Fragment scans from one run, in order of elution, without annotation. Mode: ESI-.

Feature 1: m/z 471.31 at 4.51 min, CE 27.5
MAJOR [above 30% of base peak]: 453.33. MODERATE [10-30%]: 426.14,427.21,452.69,454.33. MINOR [below 10%]: 154.22,181.05,194.83,245.10,284.55,354.40,364.61,366.47,373.39,395.26,396.16,398.30,399.16,409.63,428.05,438.45,449.12.

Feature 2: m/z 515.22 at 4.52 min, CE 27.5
MAJOR [above 30% of base peak]: 497.21. MODERATE [10-30%]: 411.35,498.23. MINOR [below 10%]: 393.38,412.32,495.26,513.23,515.22.

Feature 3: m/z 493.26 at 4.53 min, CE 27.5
MAJOR [above 30% of base peak]: 373.30,475.23,476.37. MINOR [below 10%]: 249.20,318.15,337.42,374.38,430.56,431.29,435.41,436.14,446.35,448.15,449.31,450.49,457.19,458.48,460.95,462.38,479.58,483.92,493.14.

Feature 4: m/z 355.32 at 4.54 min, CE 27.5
MAJOR [above 30% of base peak]: 307.09,309.23,311.22,337.24. MODERATE [10-30%]: 191.13,203.19,231.16,269.22,281.24,283.10,305.28,308.15,310.27,312.28,336.50,338.31. MINOR [below 10%]: 177.12,189.08,205.09,229.22,265.17,279.27.

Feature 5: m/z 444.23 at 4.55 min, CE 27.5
MAJOR [above 30% of base peak]: 127.97,146.08,400.22,426.20. MODERATE [10-30%]: 181.03,225.02,271.36,314.26,315.28,382.31,401.27,425.46,427.25. MINOR [below 10%]: 250.38,270.69,272.30,296.37,313.62,316.29,338.13,339.27,404.46.

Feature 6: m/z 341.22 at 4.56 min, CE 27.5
MAJOR [above 30% of base peak]: 223.04. MODERATE [10-30%]: 297.11,298.18. MINOR [below 10%]: 179.93,224.11,241.17,250.18,267.00,299.22,309.21,322.27,323.22,324.20.

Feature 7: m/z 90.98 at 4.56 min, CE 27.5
MAJOR [above 30% of base peak]: 90.98. MINOR [below 10%]: 58.95,70.91,88.99.

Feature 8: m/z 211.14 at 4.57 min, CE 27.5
MAJOR [above 30% of base peak]: 154.00,167.09. MINOR [below 10%]: 148.17,183.13.

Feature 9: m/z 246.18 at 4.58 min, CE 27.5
MAJOR [above 30% of base peak]: 217.99. MODERATE [10-30%]: 133.03,206.92,219.16. MINOR [below 10%]: 133.93,146.88,160.14,174.80,177.05,182.09,188.98,198.20,200.97,202.07,203.15,227.10,246.30.

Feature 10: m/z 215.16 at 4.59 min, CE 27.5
MAJOR [above 30% of base peak]: 169.13. MODERATE [10-30%]: 112.93,170.11,197.00. MINOR [below 10%]: 83.08,84.90,96.87,113.90,129.13,171.06,179.09,180.34,195.16,198.15,215.12.

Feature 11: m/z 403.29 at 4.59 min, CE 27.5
MAJOR [above 30% of base peak]: 223.23. MODERATE [10-30%]: 224.28,385.15,403.02. MINOR [below 10%]: 119.05,131.01,142.98,179.10,180.12,222.07,235.14,247.07,284.28,297.08,328.29,334.99,341.19,342.60,358.60,373.75,384.37,386.12.

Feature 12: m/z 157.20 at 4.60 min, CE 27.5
MAJOR [above 30% of base peak]: 157.04. MINOR [below 10%]: 139.00.

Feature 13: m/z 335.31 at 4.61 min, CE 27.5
MAJOR [above 30% of base peak]: 295.00. MODERATE [10-30%]: 275.19,291.13,317.29. MINOR [below 10%]: 153.09,181.06,187.19,215.64,241.00,254.88,257.29,267.12,273.20,276.21,278.16,289.66,290.33,296.08,299.21,303.21,316.12,318.17.

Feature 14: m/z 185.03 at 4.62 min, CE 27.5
MAJOR [above 30% of base peak]: 141.04,166.94,185.13. MODERATE [10-30%]: 97.02,114.82,140.05. MINOR [below 10%]: 89.04,95.08,109.19,113.24,122.99,125.04,126.23,127.06,138.99,141.78,143.03,153.01,155.02,156.03,157.12,166.00.

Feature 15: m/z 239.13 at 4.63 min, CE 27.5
MAJOR [above 30% of base peak]: 128.97,221.04. MINOR [below 10%]: 83.11,111.09,137.06,155.13,177.12,195.12,222.15,223.02.

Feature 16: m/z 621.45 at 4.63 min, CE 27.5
MAJOR [above 30% of base peak]: 535.45,536.50,559.36,603.40. MODERATE [10-30%]: 560.39,604.41. MINOR [below 10%]: 233.16,305.29,377.34,487.50,488.34,576.79,577.46,578.25,602.60.

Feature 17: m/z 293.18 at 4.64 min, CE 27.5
MAJOR [above 30% of base peak]: 236.13. MODERATE [10-30%]: 221.12.

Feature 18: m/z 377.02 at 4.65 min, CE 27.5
MAJOR [above 30% of base peak]: 315.05. MINOR [below 10%]: 293.10,354.27,358.23,358.90,360.19.

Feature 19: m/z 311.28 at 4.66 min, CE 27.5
MAJOR [above 30% of base peak]: 249.22,293.18. MODERATE [10-30%]: 250.19. MINOR [below 10%]: 267.26,294.32.

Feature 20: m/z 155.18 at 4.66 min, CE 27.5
MAJOR [above 30% of base peak]: 155.20. MINOR [below 10%]: 70.94,99.04,110.96,113.06,126.94,135.97,137.02,146.08.

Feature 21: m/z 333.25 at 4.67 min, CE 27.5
MAJOR [above 30% of base peak]: 285.18,287.27. MODERATE [10-30%]: 286.30,288.21. MINOR [below 10%]: 203.04,204.32,205.14,206.21,215.16,217.07,219.17,231.18,259.13,276.26,283.26,314.23,315.21.

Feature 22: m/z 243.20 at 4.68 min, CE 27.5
MAJOR [above 30% of base peak]: 125.02. MODERATE [10-30%]: 168.93. MINOR [below 10%]: 187.06.

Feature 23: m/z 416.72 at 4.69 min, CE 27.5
MAJOR [above 30% of base peak]: 294.84,310.81,328.07,329.17,353.37,355.18,371.24,372.42,373.08,397.13,416.95. MODERATE [10-30%]: 225.19,301.14,305.23,306.29,333.05,354.30,356.24,381.37,388.19,397.97,399.06.

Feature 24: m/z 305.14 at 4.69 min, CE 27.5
MAJOR [above 30% of base peak]: 277.10. MODERATE [10-30%]: 278.12. MINOR [below 10%]: 183.00,249.17,250.10,251.13,261.02,262.18,263.11,305.13.

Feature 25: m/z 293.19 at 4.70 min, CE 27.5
MAJOR [above 30% of base peak]: 193.06,221.18,236.10,249.12. MINOR [below 10%]: 194.00,237.20,250.17,264.03.

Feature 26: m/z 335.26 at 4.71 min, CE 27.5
MAJOR [above 30% of base peak]: 273.20,317.27. MODERATE [10-30%]: 274.30,291.23,294.94,318.23. MINOR [below 10%]: 163.13,165.19,239.15,271.28,288.24,292.27,299.25,300.13,315.17.

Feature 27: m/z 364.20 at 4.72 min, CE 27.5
MAJOR [above 30% of base peak]: 246.16,320.23. MODERATE [10-30%]: 247.17,290.12. MINOR [below 10%]: 264.17,291.11,319.11,321.35,346.26.

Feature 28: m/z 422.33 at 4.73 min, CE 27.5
MAJOR [above 30% of base peak]: 123.91,256.03,316.15. MODERATE [10-30%]: 203.00,232.00,317.24. MINOR [below 10%]: 150.96,204.08,229.03,257.02,314.31,377.05,378.14,380.84,392.32,394.18,395.10,403.21,404.07,405.20,406.33,407.28.

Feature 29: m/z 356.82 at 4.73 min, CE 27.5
MAJOR [above 30% of base peak]: 314.29. MODERATE [10-30%]: 297.23,313.08,339.29. MINOR [below 10%]: 225.10,241.19,283.13,285.17,294.62,295.27,296.21,309.13,311.19,312.14,322.03,338.39,343.22.

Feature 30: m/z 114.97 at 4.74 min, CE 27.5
MAJOR [above 30% of base peak]: 115.05. MINOR [below 10%]: 70.87,97.05.

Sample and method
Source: Rattus norvegicus
Mass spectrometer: Thermo Q Exactive Orbitrap
Run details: method: negative mode, reversed phase C18-PFP; material: brain tissue; chromatography: Reversed phase; ACE Excel 2 C18-PFP (100 x 2.1mm, 2um)
Data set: Cocaine administration and withdrawal
